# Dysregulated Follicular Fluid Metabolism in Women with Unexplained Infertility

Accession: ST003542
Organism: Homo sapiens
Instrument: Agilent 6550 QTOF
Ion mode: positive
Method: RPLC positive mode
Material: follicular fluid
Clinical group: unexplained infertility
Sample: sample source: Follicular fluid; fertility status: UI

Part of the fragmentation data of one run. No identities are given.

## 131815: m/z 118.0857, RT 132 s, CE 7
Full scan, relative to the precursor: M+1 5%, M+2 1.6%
        Mass        Abund
    118.0856          100
    101.0164            1

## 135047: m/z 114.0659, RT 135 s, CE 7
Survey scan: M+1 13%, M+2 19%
        Mass        Abund
    114.0921           24
    114.0659          100
    114.0531           13
    113.9625           10
    113.1056           12
    113.0579            6

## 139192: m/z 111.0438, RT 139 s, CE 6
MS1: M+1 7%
        Mass        Abund
    111.0791            7
    111.0438          100

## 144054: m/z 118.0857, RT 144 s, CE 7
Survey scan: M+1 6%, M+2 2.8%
        Mass        Abund
    118.0855          100
    118.0642            4

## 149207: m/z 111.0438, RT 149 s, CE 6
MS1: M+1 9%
        Mass        Abund
    111.0993            2
    111.0810            6
    111.0434          100
    110.0698            1

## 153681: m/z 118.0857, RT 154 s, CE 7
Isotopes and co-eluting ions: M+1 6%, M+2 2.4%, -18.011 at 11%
        Mass        Abund
    118.0857          100
    118.0656            1
    117.0551            1

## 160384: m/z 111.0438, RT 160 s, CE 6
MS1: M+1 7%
        Mass        Abund
    111.0781            3
    111.0436          100
    110.0990            1
    110.0698            1

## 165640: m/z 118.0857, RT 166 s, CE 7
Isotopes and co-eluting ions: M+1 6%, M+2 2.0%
        Mass        Abund
    118.0858          100
    105.0676            2

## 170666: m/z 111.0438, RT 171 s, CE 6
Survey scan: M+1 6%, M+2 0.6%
        Mass        Abund
    111.3964            1
    111.1191            2
    111.0781            9
    111.0440          100

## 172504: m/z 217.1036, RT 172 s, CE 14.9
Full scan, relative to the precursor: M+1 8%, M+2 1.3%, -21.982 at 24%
        Mass        Abund
    217.1035          100
    180.9843            1
    158.9760            1
    132.9918            2
    129.0889            2
    118.9907            1
    117.9906            1
    116.9968            1
    116.0685            1
    102.0903            1

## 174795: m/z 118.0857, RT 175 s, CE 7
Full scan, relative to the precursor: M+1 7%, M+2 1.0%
        Mass        Abund
    118.0857          100
    103.0508            2

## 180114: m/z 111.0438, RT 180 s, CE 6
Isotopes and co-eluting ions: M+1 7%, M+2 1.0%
        Mass        Abund
    111.1173            1
    111.0810            1
    111.0438          100
    111.0220            1
    110.0960            1

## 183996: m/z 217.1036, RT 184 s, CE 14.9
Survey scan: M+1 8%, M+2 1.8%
        Mass        Abund
    217.1039          100
    192.0658            1
    188.0899            1
    174.1028            3
    144.9565            3
    142.0751            2
    137.0946            2
    123.0787            1
    116.0706            2
    114.9830            2
    102.1039            1
    102.0903            4

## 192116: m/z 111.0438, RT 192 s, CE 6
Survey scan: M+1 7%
        Mass        Abund
    111.1725            1
    111.0784            9
    111.0435          100

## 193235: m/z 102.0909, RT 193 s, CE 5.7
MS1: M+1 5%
        Mass        Abund
    102.1285            5
    102.0908          100

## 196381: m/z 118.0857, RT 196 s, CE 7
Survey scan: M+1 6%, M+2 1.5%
        Mass        Abund
    118.1231            2
    118.0855          100
    118.0644          100
    117.0571           24
    116.9919            1

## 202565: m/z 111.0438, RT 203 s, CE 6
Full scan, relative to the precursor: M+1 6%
        Mass        Abund
    111.0842            1
    111.0439          100
    110.0515            1

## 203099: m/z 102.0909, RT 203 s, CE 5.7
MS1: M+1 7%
        Mass        Abund
    102.4037            1
    102.2064            1
    102.1255            3
    102.0907          100
    102.0550            2

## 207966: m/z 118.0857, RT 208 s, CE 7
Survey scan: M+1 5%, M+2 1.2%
        Mass        Abund
    118.0855          100
    116.0508            1

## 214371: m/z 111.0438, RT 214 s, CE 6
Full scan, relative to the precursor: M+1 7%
        Mass        Abund
    111.0779            4
    111.0437          100

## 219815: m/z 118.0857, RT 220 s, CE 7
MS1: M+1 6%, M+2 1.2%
        Mass        Abund
    118.0855          100
    103.0426            2

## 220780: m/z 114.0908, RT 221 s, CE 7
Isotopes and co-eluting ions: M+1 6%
        Mass        Abund
    114.0903          100
    114.0661           16
    114.0522            6
    113.9621            3
    113.1085            1
    113.0750            3
    113.0592            4
    112.9974            2

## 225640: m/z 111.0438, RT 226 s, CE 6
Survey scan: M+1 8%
        Mass        Abund
    111.1099            1
    111.0786            6
    111.0439          100

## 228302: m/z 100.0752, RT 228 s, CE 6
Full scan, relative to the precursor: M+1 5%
        Mass        Abund
    100.0749          100

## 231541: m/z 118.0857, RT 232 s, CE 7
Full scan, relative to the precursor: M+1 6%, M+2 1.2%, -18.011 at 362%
        Mass        Abund
    118.0857          100
    115.0036            1

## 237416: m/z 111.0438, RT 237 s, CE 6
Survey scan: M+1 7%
        Mass        Abund
    111.0792            2
    111.0438          100

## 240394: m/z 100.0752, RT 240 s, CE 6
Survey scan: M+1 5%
        Mass        Abund
    100.1304            2
    100.1134            2
    100.0756          100

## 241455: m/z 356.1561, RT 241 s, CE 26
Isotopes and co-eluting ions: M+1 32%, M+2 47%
        Mass        Abund
    275.1071            2
    262.1420            1
    259.0862           10
    258.0901            7
    257.0893           54
    239.1231            3
    223.1085            3
    222.1138           12
    221.1119          100
    197.0161            4
    177.0356            1
    160.0179           14
    159.0212            4
    158.0209           36
    149.0963            1
    135.0477            2
    122.0458            2
    119.0819            2

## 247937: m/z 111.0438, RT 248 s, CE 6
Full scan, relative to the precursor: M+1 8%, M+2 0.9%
        Mass        Abund
    111.0778            5
    111.0435          100
    110.0618            1

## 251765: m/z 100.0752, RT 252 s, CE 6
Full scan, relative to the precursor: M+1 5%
        Mass        Abund
    100.1141            1
    100.0754          100

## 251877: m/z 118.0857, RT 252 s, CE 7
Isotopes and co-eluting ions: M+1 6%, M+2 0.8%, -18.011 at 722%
        Mass        Abund
    118.0855          100
    103.0560            1

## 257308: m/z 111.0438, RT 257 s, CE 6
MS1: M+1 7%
        Mass        Abund
    111.0790            8
    111.0432          100

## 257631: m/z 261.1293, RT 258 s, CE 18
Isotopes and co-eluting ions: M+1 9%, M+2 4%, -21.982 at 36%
        Mass        Abund
    261.1292          100
    221.0584            1
    214.1030            1
    203.0480            1
    201.0483            1
    149.0225            1
    139.0105            1
    136.0368            1
    132.0654            1
    105.0736            1

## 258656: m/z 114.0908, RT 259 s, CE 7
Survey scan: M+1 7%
        Mass        Abund
    114.0905          100
    114.0613            2
    113.1056            6
    113.0603            3
    113.0457            2

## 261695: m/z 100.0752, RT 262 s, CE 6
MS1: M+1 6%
        Mass        Abund
    100.0748          100

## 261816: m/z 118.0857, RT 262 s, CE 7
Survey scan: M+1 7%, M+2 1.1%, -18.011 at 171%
        Mass        Abund
    118.0857          100
    100.9744            1

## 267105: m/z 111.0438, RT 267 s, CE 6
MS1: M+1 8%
        Mass        Abund
    111.0811           11
    111.0439          100

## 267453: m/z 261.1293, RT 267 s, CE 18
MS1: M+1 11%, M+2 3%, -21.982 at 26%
        Mass        Abund
    261.1287          100
    222.1412            2
    204.0885            3
    175.0377            2
    174.0798            1
    173.0666            2
    162.0895            2
    161.1331            2
    160.9653            1
    147.0094            1
    131.0860            3
    122.0954            2
    122.0608            1
    119.0856            2
    114.0030            3
    108.0514            1
    103.0744            2

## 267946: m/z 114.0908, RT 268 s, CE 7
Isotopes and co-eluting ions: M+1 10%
        Mass        Abund
    114.0908          100
    114.0625            1
    113.9620            1
    113.1051            1
    113.0569            1

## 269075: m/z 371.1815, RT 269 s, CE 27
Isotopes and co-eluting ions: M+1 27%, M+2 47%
        Mass        Abund
    237.1299            3
    221.1169            2
    220.1232           12
    219.1213          100
    217.0634            3
    216.0679           10
    215.0669           60
    199.0529            4
    198.0582            8
    197.0562           71
    182.0788            2
    180.0910            3
    179.0907           13
    175.1431            2
    140.9941            2
    139.1102            2
    139.0595            6
    123.0463            2
    122.0526            8
    121.0485           41
    116.9941            4
    114.0910            6

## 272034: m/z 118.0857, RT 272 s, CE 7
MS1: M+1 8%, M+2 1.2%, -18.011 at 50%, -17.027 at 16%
        Mass        Abund
    118.0853          100
    103.0532            1

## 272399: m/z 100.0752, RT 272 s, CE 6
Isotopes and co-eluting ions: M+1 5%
        Mass        Abund
    100.1121            6
    100.0748          100

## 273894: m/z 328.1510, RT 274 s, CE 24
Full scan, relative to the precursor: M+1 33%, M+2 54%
        Mass        Abund
    235.1369            5
    234.1323           36
    230.0760            4
    228.1190            3
    217.0643           13
    216.0678            7
    215.0675           67
    213.1273            3
    201.1234            4
    199.0539           15
    198.0586           17
    197.0562          100
    183.1137            5
    172.0358           16
    161.1292            3
    161.0783            3
    140.9925            7
    137.0952            3
    136.0616            4
    123.0787            3
    113.0567            3
    103.0391            2

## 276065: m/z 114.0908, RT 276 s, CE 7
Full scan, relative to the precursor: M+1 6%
        Mass        Abund
    114.0910          100

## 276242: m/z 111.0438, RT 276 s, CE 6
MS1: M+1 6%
        Mass        Abund
    111.0913            3
    111.0795            4
    111.0437          100
    110.0954            1

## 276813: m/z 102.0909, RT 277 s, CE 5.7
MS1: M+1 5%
        Mass        Abund
    102.1271           10
    102.0911          100
    102.0620            4
    101.0777            4
    101.0573            1

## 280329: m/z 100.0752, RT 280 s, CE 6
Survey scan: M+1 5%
        Mass        Abund
    100.1109            9
    100.0748          100

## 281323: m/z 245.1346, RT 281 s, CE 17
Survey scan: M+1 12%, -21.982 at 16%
        Mass        Abund
    245.1347          100
    199.0836           13
    188.1040            8
    188.0692           27
    187.0454            6
    174.1032            5
    173.0572            5
    170.0597            7
    159.0885            3
    154.0741            5
    153.1237            8
    149.0447            5
    146.0594           21
    144.0814            9
    130.0619            8
    129.0213            7
    118.0630            4
    117.0720            6
    112.0738            4
    111.0769            3
    105.0319            7
    102.0903            4

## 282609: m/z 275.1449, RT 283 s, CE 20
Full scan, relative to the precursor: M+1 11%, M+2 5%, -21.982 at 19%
        Mass        Abund
    275.1450          100
    240.1299            1
    234.1830            1
    217.0599            1
    216.9664            1
    215.0660            1
    197.0574            1
    158.1154            1
    145.1019            1
    144.0564            1

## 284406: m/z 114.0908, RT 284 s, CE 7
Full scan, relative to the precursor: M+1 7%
        Mass        Abund
    114.1242            1
    114.0906          100
    113.0498            1

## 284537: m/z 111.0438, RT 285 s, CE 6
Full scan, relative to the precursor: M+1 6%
        Mass        Abund
    111.0805            9
    111.0437          100
    110.9558            1
    110.9265            1
    110.1046            1
    110.0590            2

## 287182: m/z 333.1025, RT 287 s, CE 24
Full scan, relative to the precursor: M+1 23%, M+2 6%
        Mass        Abund
    333.1024          100
    283.1096            3
    255.1124            7
    241.0936            7
    240.0875            2
    238.0845            1
    231.0498            5
    230.0452           45
    227.1161            2
    226.0703            2
    225.0698            1
    211.0464            1
    205.0935            1
    187.0826            1
    177.0979            1
    164.0934            1
    163.0876            1
    128.0468            2
    124.1124            1
    118.0857            2
    109.0631            1
    107.0861            2

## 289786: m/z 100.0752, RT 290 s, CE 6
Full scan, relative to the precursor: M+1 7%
        Mass        Abund
    100.0946            2
    100.0745          100

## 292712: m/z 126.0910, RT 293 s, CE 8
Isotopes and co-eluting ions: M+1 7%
        Mass        Abund
    126.0910          100
    110.0588            1

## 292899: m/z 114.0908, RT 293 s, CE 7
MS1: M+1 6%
        Mass        Abund
    114.0913          100
    113.0594            3

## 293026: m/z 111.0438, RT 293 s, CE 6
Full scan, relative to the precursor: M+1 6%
        Mass        Abund
    111.0795            8
    111.0439          100

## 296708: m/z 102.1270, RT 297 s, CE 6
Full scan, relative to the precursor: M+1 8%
        Mass        Abund
    102.1269          100
    102.0905            3
    102.0571            1
    101.0794            2
    101.0615            1

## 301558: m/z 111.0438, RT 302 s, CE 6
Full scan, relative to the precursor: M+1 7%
        Mass        Abund
    111.0795            8
    111.0437          100

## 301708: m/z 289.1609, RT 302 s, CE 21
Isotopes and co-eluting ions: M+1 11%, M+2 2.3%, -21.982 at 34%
        Mass        Abund
    289.1611          100
    271.1649            1
    259.1264            1
    235.1418            1
    231.1365            1
    228.1456            1
    225.1647            1
    225.1311            1
    189.1229            1
    186.1290            1
    186.0038            1
    165.0879            1
    159.0802            2
    155.0733            1
    151.1114            1
    151.0704            1
    146.0607            2
    135.0761            2
    129.0533            2
    115.0390            1
    107.0473            1
    102.0903            1

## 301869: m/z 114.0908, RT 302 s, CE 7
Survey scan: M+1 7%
        Mass        Abund
    114.0905          100
    114.0663            1
    113.9620            1
    113.1051            2
    113.0592            3
